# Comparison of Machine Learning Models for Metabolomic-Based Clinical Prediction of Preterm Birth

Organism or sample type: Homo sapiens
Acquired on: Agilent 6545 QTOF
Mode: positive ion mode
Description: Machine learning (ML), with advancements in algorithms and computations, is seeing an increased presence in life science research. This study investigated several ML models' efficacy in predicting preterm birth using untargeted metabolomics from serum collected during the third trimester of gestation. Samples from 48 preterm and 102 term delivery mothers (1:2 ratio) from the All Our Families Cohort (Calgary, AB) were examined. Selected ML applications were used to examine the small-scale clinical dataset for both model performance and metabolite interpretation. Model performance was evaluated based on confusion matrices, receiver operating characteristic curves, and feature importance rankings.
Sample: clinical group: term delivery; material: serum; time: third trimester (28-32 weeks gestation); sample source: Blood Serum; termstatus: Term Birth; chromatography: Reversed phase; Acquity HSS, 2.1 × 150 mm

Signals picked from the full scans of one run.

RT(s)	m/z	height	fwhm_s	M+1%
540	867.369	7.0e2	2	61
540	473.263	6.1e2	4	45
540	247.596	6.0e2	4	-
540	107.085	5.4e2	3	-
540	119.086	2.1e3	4	-
540	135.080	8.6e2	4	-
541	285.203	6.9e2	4	-
541	295.189	2.5e3	4	16
541	187.586	1.5e3	3	-
541	498.308	1.7e3	11	-
541	490.290	1.1e3	5	43
542	253.631	9.4e2	6	-
542	499.321	1.2e3	3	-
542	495.830	6.2e2	13	65
542	255.193	6.0e2	3	-
542	321.202	5.9e2	12	-
542	569.328	5.3e2	4	-
542	298.177	5.0e2	4	-
542	600.375	5.7e2	12	80
543	498.809	9.6e2	10	-
543	186.185	8.5e2	4	-
543	297.240	5.3e2	5	-
543	542.331	1.0e3	14	39
543	239.162	6.1e2	5	-
544	176.143	2.8e3	4	16
544	224.143	1.9e3	3	20
544	212.200	6.0e2	5	-
545	476.295	2.3e3	13	45
545	473.817	8.2e2	12	-
545	495.127	7.5e2	10	-
545	134.096	5.9e2	5	-
545	122.096	1.8e3	8	-
545	121.088	1.5e3	6	-
545	619.401	8.1e2	8	42
545	183.175	6.0e2	4	-
545	451.163	2.5e3	9	20
546	547.344	9.1e2	8	-
546	474.148	6.0e2	10	-
546	265.572	9.1e2	10	-
546	286.085	5.7e2	11	-
546	275.161	7.1e2	11	-
547	473.145	3.6e3	8	-
547	454.282	2.7e3	13	15
547	514.393	8.6e2	10	-
547	269.077	7.6e2	3	-
547	451.804	9.6e2	12	-
547	251.163	1.5e3	4	-
547	274.180	1.2e3	4	-
547	405.224	9.5e2	4	-
547	333.167	5.9e2	4	-
548	198.601	9.7e2	4	-
548	335.218	7.7e2	15	-
548	292.190	6.7e2	6	-
548	307.223	1.6e3	7	20
548	323.146	2.5e3	4	20
548	279.193	1.3e3	8	-
549	329.207	1.0e3	6	-
549	432.268	3.3e3	12	-
549	497.271	5.9e2	4	-
550	454.783	1.3e3	13	-
550	411.197	8.6e2	11	-
550	518.323	1.7e3	4	-
550	429.791	1.2e3	13	-
550	293.207	7.4e2	8	-
550	540.305	5.8e2	5	-
550	335.161	3.1e3	4	20
550	425.214	1.4e3	4	21
551	278.639	6.0e2	5	-
551	430.292	5.4e2	12	-
552	432.770	1.5e3	13	31
552	637.394	5.3e2	14	-
552	495.189	2.8e3	3	25
552	470.367	7.1e2	8	-
553	512.216	1.8e3	3	27
553	365.171	1.2e3	4	-
553	407.778	8.4e2	13	-
553	615.380	7.8e2	11	58
553	540.247	6.6e2	3	-
553	242.117	2.2e3	4	34
553	564.305	2.1e3	4	28
553	337.234	2.0e3	4	-
553	290.638	1.7e3	4	37
553	324.141	1.5e3	4	-
553	427.268	1.3e3	3	-
553	476.325	1.1e3	9	-
553	489.242	6.7e2	4	-
553	287.586	6.1e2	6	-
553	317.172	5.4e2	8	-
553	445.278	3.0e3	3	23
553	410.757	1.3e3	13	-
553	797.521	1.0e3	12	-
553	462.304	9.8e2	3	-
553	235.167	7.7e2	10	-
554	483.225	8.2e2	3	-
554	722.464	6.5e2	7	-
554	319.187	1.9e3	4	20
554	373.198	5.7e2	5	-
555	593.367	1.2e3	12	58
555	356.279	5.1e2	4	-
555	397.255	1.3e3	4	-
555	300.156	5.0e2	4	-
555	278.175	7.6e2	4	-
556	410.256	3.3e3	12	14
556	265.177	5.2e2	9	-
556	439.229	2.6e3	3	24
556	191.179	5.3e2	4	-
557	571.355	1.5e3	13	-
557	388.744	1.3e3	12	-
557	153.591	6.0e2	4	-
557	753.495	2.1e3	12	43
557	244.227	6.8e2	4	-
558	219.175	6.0e2	5	-
558	305.208	2.3e3	5	20
558	325.198	3.6e3	3	18
558	279.098	2.9e3	4	18
558	295.189	9.6e2	4	-
558	568.877	7.9e2	12	-
558	277.140	5.2e2	5	-
559	351.156	7.4e2	3	-
559	388.243	2.8e3	12	-
559	571.856	9.2e2	13	-
560	679.459	2.7e3	8	32
560	321.203	5.9e2	17	-
560	431.297	3.4e3	6	22
560	546.863	9.0e2	12	53
560	279.156	5.4e2	11	-
561	383.166	8.4e2	7	-
561	266.639	1.4e3	5	26
561	704.513	6.1e2	12	-
562	549.341	2.3e3	12	57
562	516.305	1.3e3	7	25
562	365.171	1.2e3	4	23
563	336.165	6.7e2	4	-
563	269.136	1.5e3	4	-
563	527.329	2.9e3	12	-
563	415.210	1.2e3	6	27
563	511.287	1.1e3	6	29
563	366.229	9.6e2	9	43
563	453.166	5.9e2	4	-
563	353.229	1.7e3	5	-
563	231.159	6.1e2	3	-
564	710.472	1.2e3	11	-
564	170.096	1.1e3	4	-
565	527.830	1.6e3	12	38
565	197.594	6.1e2	4	-
565	524.851	1.2e3	13	67
565	265.214	5.7e2	5	-
566	439.265	1.8e3	3	22
566	419.147	6.2e2	3	-
566	363.177	6.1e2	4	-
566	298.177	3.2e3	3	19
566	220.133	2.2e3	4	-
566	291.156	2.0e3	3	19
566	217.158	1.4e3	4	-
566	360.147	1.2e3	4	-
566	227.101	9.2e2	4	-
566	421.117	6.0e2	4	-
566	157.575	5.4e2	4	-
566	417.146	5.1e2	4	-
566	248.201	5.1e2	4	-
566	366.164	3.5e3	3	29
566	336.195	3.0e3	3	40
566	401.174	2.1e3	4	21
566	551.383	1.9e3	3	34
566	573.365	1.4e3	3	38
566	178.088	1.2e3	5	28
566	228.101	1.0e3	4	36
566	660.487	8.4e2	9	41
566	453.276	8.3e2	3	58
566	418.164	6.0e2	4	-
566	393.123	5.0e2	4	-
567	329.208	3.0e3	4	19
567	259.169	2.2e3	4	18
567	234.185	8.7e2	4	-
567	315.681	7.9e2	3	45
567	433.255	7.5e2	3	-
567	434.150	7.1e2	4	-
567	343.187	5.3e2	3	-
567	485.145	3.8e3	3	19
567	367.208	3.0e3	3	16
567	199.103	1.1e3	5	-
567	391.187	7.7e2	3	-
567	231.174	6.9e2	4	-
567	463.163	6.7e2	4	-
567	325.176	8.5e2	5	-
567	221.150	5.2e2	4	-
567	281.172	5.1e2	4	-
568	305.208	1.9e3	16	24
568	502.838	1.4e3	13	59
568	323.218	5.3e2	19	-
568	481.326	8.2e2	12	-
568	332.330	6.7e2	5	-
568	478.291	6.7e2	4	-
569	505.817	2.0e3	13	34
569	666.415	7.1e2	9	-
569	337.104	2.0e3	4	18
569	295.187	1.6e3	6	18
570	472.311	6.7e2	12	-
570	333.166	5.7e2	5	-
570	249.182	3.5e3	5	-
571	310.156	1.1e3	3	29
571	350.127	9.5e2	4	-
571	387.270	8.5e2	5	-
571	319.225	1.9e3	4	-
571	317.171	1.1e3	4	-
571	372.109	9.2e2	4	-
571	332.138	3.3e3	4	16
571	715.237	1.9e3	3	29
571	713.240	1.3e3	3	35
571	215.582	1.0e3	4	-
571	644.903	6.8e2	12	-
571	502.292	6.7e2	4	-
571	227.200	5.7e2	6	-
572	279.156	2.5e3	5	-
572	483.804	2.1e3	12	37
572	480.825	1.7e3	13	18
572	287.633	5.2e2	5	-
572	287.131	6.0e2	4	-
573	288.633	6.4e2	5	-
573	200.201	6.1e2	4	-
574	622.890	1.1e3	11	-
574	482.323	2.1e3	5	-
574	209.153	9.1e2	4	-
574	504.305	7.3e2	6	-
574	619.911	6.3e2	11	-
574	333.202	5.2e2	17	-
574	644.401	9.9e2	12	-
574	325.162	5.0e2	4	-
575	616.461	9.0e2	10	-
575	383.167	6.7e2	5	-
575	373.197	6.6e2	5	-
575	450.298	8.0e2	11	43
575	899.588	5.8e2	13	-
575	291.647	1.7e3	4	27
575	260.639	5.8e2	6	-
576	566.320	1.7e3	5	39
576	377.192	7.9e2	5	-
576	461.791	2.5e3	11	-
576	458.812	2.0e3	11	42
577	622.390	1.6e3	11	-
577	347.161	8.4e2	7	-
577	157.083	7.3e2	105	-
577	347.181	5.9e2	6	-
577	274.273	5.1e2	83	-
578	481.277	1.4e3	3	28
578	285.102	8.2e2	3	-
578	284.331	7.4e2	11	-
578	168.577	6.2e2	4	-
578	311.127	6.1e2	4	-
578	547.285	6.1e2	4	-
578	677.443	5.5e2	8	-
579	500.273	1.9e3	4	26
579	363.177	1.5e3	4	24
579	258.624	1.2e3	4	44
579	548.275	1.0e3	3	-
579	313.096	8.1e2	4	-
579	448.289	7.6e2	3	-
579	367.208	6.5e2	4	-
579	367.172	5.3e2	5	-
579	282.623	5.3e2	4	-
579	291.231	2.0e3	3	19
579	179.107	1.4e3	3	-
579	600.877	1.4e3	9	38
579	855.562	1.2e3	11	-
579	335.218	1.2e3	5	-
579	123.044	6.9e2	3	-
579	428.285	6.7e2	9	56
579	605.385	6.7e2	6	44
580	485.309	1.0e3	6	-
580	235.168	5.8e2	5	-
580	425.213	5.4e2	5	-
580	597.898	8.9e2	13	70
580	271.137	8.4e2	6	-
580	291.192	6.9e2	5	-
580	578.363	2.8e3	14	61
580	436.799	1.7e3	11	44
580	524.273	1.4e3	3	-
580	347.218	1.2e3	4	26
580	270.623	9.3e2	3	-
581	600.376	2.1e3	10	-
581	578.392	1.9e3	10	-
581	572.435	9.3e2	9	28
581	293.150	7.7e2	3	-
581	503.320	7.2e2	5	-
581	423.198	6.7e2	6	-
581	575.885	1.1e3	13	69
582	140.068	1.6e3	2	-
582	255.193	3.3e3	5	15
582	200.201	1.9e3	4	-
582	627.298	1.4e3	6	-
582	303.646	1.1e3	5	39
582	600.278	8.5e2	6	-
583	610.308	2.8e3	5	29
583	287.633	1.8e3	6	32
583	604.291	1.4e3	6	32
583	546.796	1.1e3	4	82
583	548.298	8.9e2	4	59
583	550.302	7.4e2	3	57
583	288.633	2.7e3	6	33
583	801.986	2.0e3	3	89
583	287.131	1.6e3	6	-
584	558.293	1.3e3	4	-
584	813.986	1.2e3	3	75
584	798.978	9.5e2	3	85
584	619.255	7.3e2	6	39
584	811.537	2.5e3	9	36
584	289.632	9.6e2	7	-
584	559.296	8.4e2	5	-
584	271.658	6.3e2	6	-
584	560.297	6.0e2	5	-
584	305.136	5.6e2	4	-
584	634.307	5.4e2	4	-
584	551.312	2.4e3	4	56
584	563.311	7.3e2	5	-
584	810.977	5.7e2	3	80
585	972.575	1.4e3	3	46
585	299.218	5.4e2	4	-
585	265.143	5.0e2	4	-
585	628.296	6.1e2	6	-
586	300.633	8.1e2	5	40
587	556.350	3.8e3	13	55
587	553.872	1.5e3	13	23
587	326.377	1.3e3	4	21
587	236.221	6.5e2	4	-
587	219.195	1.6e3	3	-
587	414.786	1.2e3	14	45
588	339.191	6.5e2	5	-
588	485.963	6.4e2	9	-
588	255.175	5.5e2	5	-
588	233.192	5.2e2	4	-
588	327.213	1.1e3	4	-
588	291.192	9.3e2	7	-
588	325.176	9.1e2	4	-
588	557.352	7.6e2	14	-
588	273.109	2.9e3	5	13
588	411.271	2.7e3	3	21
588	307.166	1.6e3	4	24
589	554.373	8.8e2	14	-
589	454.291	1.3e3	3	-
589	347.161	1.0e3	4	-
589	352.199	7.7e2	3	-
590	528.409	7.4e2	9	-
590	395.752	1.7e3	9	-
590	202.591	6.1e2	4	-
590	279.195	2.1e3	4	15
590	437.192	1.1e3	4	-
590	471.288	7.7e2	9	75
590	762.555	6.6e2	12	-
591	391.164	1.3e3	4	-
591	295.189	6.5e2	4	-
591	767.511	3.5e3	11	33
591	319.224	7.0e2	14	-
591	695.436	6.2e2	14	-
591	738.503	5.6e2	8	-
591	379.208	5.0e2	4	-
591	531.859	2.2e3	12	53
591	263.198	1.2e3	4	-
592	392.772	6.6e2	10	59
592	737.500	1.6e3	8	-
592	142.976	6.5e2	22	-
592	456.612	6.2e2	11	-
593	673.423	9.7e2	13	-
593	670.944	5.2e2	16	-
594	339.213	3.3e3	3	20
594	673.924	8.0e2	11	-
595	501.332	8.0e2	12	56
596	509.846	2.5e3	12	17
596	373.236	9.7e2	5	-
596	343.223	5.9e2	14	-
596	441.937	5.1e2	4	-
596	321.239	6.3e2	18	-
597	510.347	1.2e3	13	-
597	381.224	1.2e3	8	27
597	513.326	9.7e2	14	-
597	337.176	5.2e2	4	-
597	332.137	1.3e3	4	-
597	317.208	8.5e2	6	-
597	218.106	8.5e2	5	-
597	648.932	8.5e2	13	63
597	339.191	5.5e2	6	-
597	236.095	5.1e2	5	-
597	315.194	1.7e3	4	26
597	197.593	1.3e3	4	-
597	422.247	6.9e2	3	-
597	367.245	5.4e2	3	-
598	489.338	2.9e3	8	-
598	274.180	2.3e3	4	18
598	651.410	1.7e3	12	69
598	400.125	1.7e3	3	-
598	718.529	1.1e3	9	34
598	350.168	7.6e2	4	-
598	177.080	7.3e2	4	-
598	482.753	5.9e2	2	-
598	107.966	5.3e2	10	-
598	641.286	5.0e2	2	-
598	349.168	1.7e3	4	45
598	368.218	1.1e3	4	29
598	408.122	6.5e2	4	-
598	393.158	2.6e3	4	21
598	194.593	2.6e3	5	28
